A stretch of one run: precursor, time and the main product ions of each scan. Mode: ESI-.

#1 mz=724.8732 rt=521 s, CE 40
strong (>30%): 300.992 397.142 398.146
medium (5-30%): 59.013 96.941 192.025 279.236 280.240 416.160 659.239 709.906

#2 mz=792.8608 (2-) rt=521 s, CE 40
strong (>30%): 112.985 300.992
medium (5-30%): 237.778 621.187 709.895 1472.706

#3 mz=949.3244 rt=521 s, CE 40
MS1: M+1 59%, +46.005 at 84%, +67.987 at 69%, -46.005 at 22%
strong (>30%): 301.000 710.691
medium (5-30%): 69.870 83.141 92.671 102.372 155.603 797.593

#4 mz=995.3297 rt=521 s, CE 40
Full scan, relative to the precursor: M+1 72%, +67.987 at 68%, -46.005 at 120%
strong (>30%): 221.748 300.983 301.039
medium (5-30%): 933.006

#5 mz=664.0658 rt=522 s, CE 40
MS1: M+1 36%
strong (>30%): 664.066
medium (5-30%): 97.931 184.040 221.063 300.974 301.016
weak (<5%): 180.886 297.889 353.964

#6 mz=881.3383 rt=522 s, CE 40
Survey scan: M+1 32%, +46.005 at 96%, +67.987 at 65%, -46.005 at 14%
strong (>30%): 300.967 301.009 711.115
medium (5-30%): 127.845 293.111 341.394 693.515

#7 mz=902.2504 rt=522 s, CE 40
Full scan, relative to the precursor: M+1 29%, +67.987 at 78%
strong (>30%): 300.973 301.016 712.208
medium (5-30%): 532.436

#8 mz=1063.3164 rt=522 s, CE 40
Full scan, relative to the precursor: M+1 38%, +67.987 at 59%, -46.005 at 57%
strong (>30%): 300.979
medium (5-30%): 87.911 175.122 328.139 425.015 676.059 710.971

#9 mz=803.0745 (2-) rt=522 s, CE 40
strong (>30%): 255.233 279.233 742.542 803.072
medium (5-30%): 280.236 300.985 710.854 743.541
weak (<5%): 1008.479

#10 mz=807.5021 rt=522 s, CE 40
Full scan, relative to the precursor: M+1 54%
strong (>30%): 300.975
medium (5-30%): 78.959 195.851 245.050 301.017 460.355 460.801 497.929

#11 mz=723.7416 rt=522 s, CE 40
strong (>30%): 221.752 279.236 301.005 397.140 415.146
medium (5-30%): 59.013 95.862 300.955 317.089

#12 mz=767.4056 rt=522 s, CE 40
strong (>30%): 214.977
medium (5-30%): 62.917 89.024 130.984 190.804 255.237 274.109 300.981

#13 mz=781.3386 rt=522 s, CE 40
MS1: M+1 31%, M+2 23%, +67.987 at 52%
strong (>30%): 300.984
medium (5-30%): 160.167 198.243 288.683 710.497

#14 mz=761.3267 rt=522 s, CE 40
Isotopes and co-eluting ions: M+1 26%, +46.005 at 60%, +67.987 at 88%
strong (>30%): 300.968 301.010 710.415
medium (5-30%): 65.019 110.115 460.884

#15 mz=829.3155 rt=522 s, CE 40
strong (>30%): 279.235 281.253 300.966 301.010 710.951
medium (5-30%): 61.973 72.885 211.982 489.435 498.024 554.520 607.738 766.479 772.340

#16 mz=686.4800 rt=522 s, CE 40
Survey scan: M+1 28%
strong (>30%): 152.997 221.745 227.204 300.956 301.002 686.490
medium (5-30%): 90.032 93.032 153.178 384.310 660.935

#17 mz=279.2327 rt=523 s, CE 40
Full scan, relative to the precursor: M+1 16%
strong (>30%): 279.233
weak (<5%): 259.004

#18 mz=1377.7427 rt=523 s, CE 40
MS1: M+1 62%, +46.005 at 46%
strong (>30%): 300.987
medium (5-30%): 118.854 141.015 397.135 419.117 437.125 699.361

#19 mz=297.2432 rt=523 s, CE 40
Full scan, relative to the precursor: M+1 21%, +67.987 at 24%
strong (>30%): 297.244
weak (<5%): 92.928 111.081 132.981 149.010 160.978 183.013 228.992 248.999 253.257 256.988 264.988 276.995 279.237

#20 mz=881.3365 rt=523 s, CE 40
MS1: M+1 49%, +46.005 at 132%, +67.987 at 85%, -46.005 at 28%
strong (>30%): 301.004 709.937
medium (5-30%): 61.895 108.886

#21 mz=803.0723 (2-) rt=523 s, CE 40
strong (>30%): 213.704 255.233 279.233 742.540 803.072
medium (5-30%): 213.730 301.000 743.544 756.073

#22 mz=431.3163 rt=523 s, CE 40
strong (>30%): 78.958 152.995
weak (<5%): 96.968 215.185

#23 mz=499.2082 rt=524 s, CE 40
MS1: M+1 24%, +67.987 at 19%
strong (>30%): 78.958 152.995 300.998 431.221
medium (5-30%): 158.980 226.968
weak (<5%): 130.984

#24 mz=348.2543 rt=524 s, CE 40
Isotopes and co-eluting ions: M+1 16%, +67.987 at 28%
strong (>30%): 88.039 348.256
medium (5-30%): 216.271 229.067 280.240 300.970 301.007
weak (<5%): 137.070

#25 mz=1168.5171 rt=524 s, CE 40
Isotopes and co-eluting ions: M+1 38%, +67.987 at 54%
strong (>30%): 112.985 221.758 300.906 300.955 301.018 387.327 677.516 712.124 829.068

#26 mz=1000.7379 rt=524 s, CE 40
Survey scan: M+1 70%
strong (>30%): 279.233 300.991 1000.742
medium (5-30%): 78.958 80.949 114.987 711.081 711.223

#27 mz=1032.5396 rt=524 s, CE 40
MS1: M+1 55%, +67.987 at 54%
strong (>30%): 112.985 220.143
medium (5-30%): 108.089 195.924

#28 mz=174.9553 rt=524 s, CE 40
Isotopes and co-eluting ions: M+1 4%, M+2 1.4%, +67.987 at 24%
strong (>30%): 118.965 146.960
medium (5-30%): 174.956
weak (<5%): 160.976

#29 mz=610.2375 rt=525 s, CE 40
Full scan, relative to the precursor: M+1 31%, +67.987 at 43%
strong (>30%): 78.959 152.995 300.979 542.253
medium (5-30%): 52.015 58.009 62.084 79.915 110.976 175.928 267.131 610.242

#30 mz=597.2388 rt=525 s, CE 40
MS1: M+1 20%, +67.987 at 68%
strong (>30%): 300.971 301.014 393.281 529.310
medium (5-30%): 92.899 136.076 226.236 305.984 461.269 493.459

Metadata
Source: Triticum aestivum
MS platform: Thermo Q Exactive HF-X Orbitrap
Study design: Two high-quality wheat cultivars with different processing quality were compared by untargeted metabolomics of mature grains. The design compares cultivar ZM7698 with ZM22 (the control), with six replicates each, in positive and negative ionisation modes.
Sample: strain: Zhoumai 22; material: grain; method: negative polarity, C18; extract: 80% methanol; sample source: wheat grains
Data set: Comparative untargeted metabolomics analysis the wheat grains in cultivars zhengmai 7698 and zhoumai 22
